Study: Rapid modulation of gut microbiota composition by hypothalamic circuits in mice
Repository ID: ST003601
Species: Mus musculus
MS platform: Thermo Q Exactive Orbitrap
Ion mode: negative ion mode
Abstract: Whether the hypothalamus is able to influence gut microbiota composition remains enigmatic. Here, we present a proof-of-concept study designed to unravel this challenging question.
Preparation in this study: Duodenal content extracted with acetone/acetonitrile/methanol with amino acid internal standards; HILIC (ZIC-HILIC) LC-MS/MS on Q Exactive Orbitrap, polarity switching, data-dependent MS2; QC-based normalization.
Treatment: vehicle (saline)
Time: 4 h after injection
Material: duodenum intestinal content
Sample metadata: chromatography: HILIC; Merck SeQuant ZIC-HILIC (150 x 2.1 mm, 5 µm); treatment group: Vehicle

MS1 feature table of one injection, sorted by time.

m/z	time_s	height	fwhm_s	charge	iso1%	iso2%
182.9826	371	2.7e5	26	-	-	-
254.9815	371	2.2e5	13	-	-	-
230.9985	371	2.0e5	33	-	-	-
66.0097	371	1.8e5	30	-	-	-
229.0063	371	1.4e5	26	-	-	-
147.0310	371	1.3e5	16	-	-	-
173.0576	371	1.2e5	10	-	-	-
499.2923	371	1.2e5	16	-	-	-
231.9318	371	1.2e5	33	-	-	-
144.9929	371	1.1e5	30	-	-	-
162.9835	371	9.6e4	36	-	-	-
218.9655	371	8.6e4	26	-	-	-
169.0515	371	6.0e4	20	-	-	-
742.5398	371	6.0e4	20	-	-	-
94.0053	371	5.4e4	26	-	-	-
131.0725	371	4.8e4	23	-	-	-
555.2736	375	7.5e5	13	-	-	-
91.0013	375	6.7e5	52	-	-	-
132.8691	375	6.4e5	20	-	-	-
132.9930	375	5.4e5	36	-	-	-
105.0204	375	5.0e5	46	-	-	-
247.0935	375	4.6e5	13	-	-	-
762.3884	375	4.5e5	10	1	30	-
182.9862	375	4.4e5	29	-	-	-
134.8664	375	3.5e5	23	-	-	-
706.3131	375	3.4e5	23	-	-	-
136.8643	375	1.7e5	20	-	-	-
90.9996	375	1.6e5	45	-	-	-
170.9438	375	5.6e4	16	-	-	-
96.0099	375	5.5e4	20	-	-	-
395.0814	378	1.6e5	13	-	-	-
312.0951	378	4.7e4	23	-	-	-
244.9856	378	3.0e4	20	-	-	-
106.0057	378	2.9e4	23	-	-	-
509.2877	381	9.5e4	16	-	-	-
90.9935	381	7.2e4	26	-	-	-
91.0184	381	3.6e4	36	-	-	-
94.9725	381	3.4e4	27	-	-	-
136.0356	381	3.2e4	33	-	-	-
159.0673	381	3.2e4	30	-	-	-
